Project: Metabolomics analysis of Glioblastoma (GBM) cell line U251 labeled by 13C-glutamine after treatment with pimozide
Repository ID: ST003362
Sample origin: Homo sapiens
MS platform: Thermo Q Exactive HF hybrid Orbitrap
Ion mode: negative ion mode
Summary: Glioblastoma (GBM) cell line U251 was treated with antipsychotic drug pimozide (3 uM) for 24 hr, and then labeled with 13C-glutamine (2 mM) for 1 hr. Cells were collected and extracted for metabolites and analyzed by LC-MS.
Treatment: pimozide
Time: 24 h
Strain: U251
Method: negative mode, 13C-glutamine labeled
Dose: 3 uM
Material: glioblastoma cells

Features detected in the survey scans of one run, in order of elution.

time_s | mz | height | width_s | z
68 | 174.088 | 5.3e5 | 3 | -
68 | 131.083 | 4.1e5 | 2 | -
68 | 408.872 | 3.7e5 | 2 | -
68 | 351.969 | 4.0e5 | 3 | -
68 | 246.915 | 1.8e5 | 5 | -
68 | 443.046 | 1.1e6 | 5 | -
68 | 347.927 | 7.6e5 | 5 | -
68 | 464.021 | 6.7e5 | 5 | -
68 | 499.996 | 5.2e5 | 3 | -
68 | 171.006 | 4.0e5 | 5 | -
68 | 445.906 | 3.9e5 | 5 | -
68 | 329.939 | 2.2e5 | 4 | -
68 | 387.946 | 6.7e5 | 6 | -
68 | 459.004 | 3.8e5 | 3 | -
68 | 407.883 | 3.7e5 | 1 | -
69 | 136.863 | 1.4e6 | 10 | -
69 | 252.054 | 3.5e5 | 1 | -
69 | 622.992 | 1.3e6 | 4 | -
69 | 504.941 | 1.2e6 | 8 | -
69 | 561.918 | 7.1e5 | 2 | -
69 | 224.933 | 2.0e5 | 4 | -
69 | 203.067 | 5.4e5 | 1 | -
69 | 157.037 | 5.0e5 | 3 | -
69 | 296.999 | 3.9e5 | 3 | -
69 | 289.010 | 1.8e5 | 3 | -
70 | 120.981 | 4.0e5 | 3 | -
70 | 269.039 | 3.6e5 | 1 | -
70 | 130.889 | 3.2e5 | 6 | -
70 | 327.944 | 1.5e6 | 9 | -
70 | 368.054 | 6.1e5 | 2 | -
70 | 349.925 | 5.3e5 | 4 | -
70 | 501.004 | 4.8e5 | 4 | -
70 | 138.915 | 4.8e5 | 5 | -
70 | 424.016 | 4.1e5 | 1 | -
70 | 680.952 | 3.2e5 | 2 | -
70 | 128.892 | 1.8e5 | 7 | -
70 | 156.932 | 1.7e5 | 2 | -
70 | 366.057 | 1.6e6 | 6 | -
70 | 426.013 | 3.7e5 | 1 | -
70 | 229.046 | 3.3e5 | 4 | -
70 | 387.898 | 3.2e5 | 4 | -
70 | 447.902 | 2.9e5 | 2 | -
70 | 405.886 | 2.1e5 | 5 | -
70 | 136.918 | 1.4e6 | 9 | -
70 | 247.057 | 1.2e6 | 6 | -
70 | 421.064 | 9.0e5 | 5 | -
70 | 176.936 | 8.8e5 | 7 | -
70 | 483.968 | 3.6e5 | 1 | -
70 | 289.115 | 1.8e5 | 2 | -
70 | 176.056 | 5.8e5 | 5 | -
70 | 196.075 | 5.3e5 | 2 | -
70 | 152.986 | 1.7e5 | 3 | -
70 | 226.949 | 5.1e5 | 2 | -
70 | 406.005 | 3.0e5 | 1 | -
71 | 594.019 | 3.5e5 | 1 | -
71 | 236.866 | 3.5e5 | 1 | -
71 | 137.987 | 3.1e5 | 2 | -
71 | 706.990 | 4.2e5 | 1 | -
71 | 581.032 | 4.0e5 | 1 | -
71 | 459.969 | 4.0e5 | 2 | -
71 | 685.008 | 3.7e5 | 2 | -
71 | 460.953 | 3.6e5 | 1 | -
71 | 590.038 | 3.2e5 | 1 | -
71 | 704.946 | 3.0e5 | 2 | -
71 | 644.988 | 1.7e6 | 2 | 1
71 | 377.085 | 1.4e6 | 3 | -
71 | 568.057 | 1.1e6 | 2 | -
71 | 702.948 | 4.7e5 | 2 | -
71 | 605.009 | 4.6e5 | 1 | -
71 | 589.035 | 4.1e5 | 1 | -
71 | 424.977 | 3.8e5 | 2 | -
71 | 587.532 | 3.1e5 | 1 | -
71 | 616.010 | 3.0e5 | 2 | -
71 | 545.493 | 2.7e5 | 1 | -
71 | 603.004 | 4.2e5 | 1 | -
71 | 216.881 | 3.3e5 | 1 | -
71 | 588.032 | 1.1e6 | 2 | -
71 | 198.918 | 3.4e5 | 3 | -
72 | 268.086 | 3.9e5 | 2 | -
72 | 194.946 | 5.0e5 | 10 | -
72 | 214.836 | 3.2e5 | 3 | -
72 | 175.072 | 5.0e5 | 3 | -
72 | 344.075 | 1.3e6 | 7 | -
72 | 274.887 | 5.7e5 | 7 | -
72 | 250.860 | 5.5e5 | 7 | -
72 | 346.073 | 4.5e5 | 2 | -
72 | 149.009 | 3.7e5 | 4 | -
72 | 310.103 | 3.6e5 | 3 | -
72 | 384.718 | 3.5e5 | 1 | -
72 | 187.019 | 3.5e5 | 2 | -
72 | 390.757 | 1.7e5 | 6 | -
72 | 324.762 | 5.0e5 | 6 | -
72 | 203.799 | 4.9e5 | 4 | -
72 | 379.083 | 4.1e5 | 1 | -
72 | 260.088 | 3.4e5 | 2 | -
72 | 100.961 | 1.7e5 | 4 | -
73 | 326.759 | 1.1e6 | 6 | -
73 | 158.046 | 3.0e5 | 1 | -
73 | 198.808 | 1.2e6 | 6 | -
73 | 328.756 | 7.9e5 | 6 | -
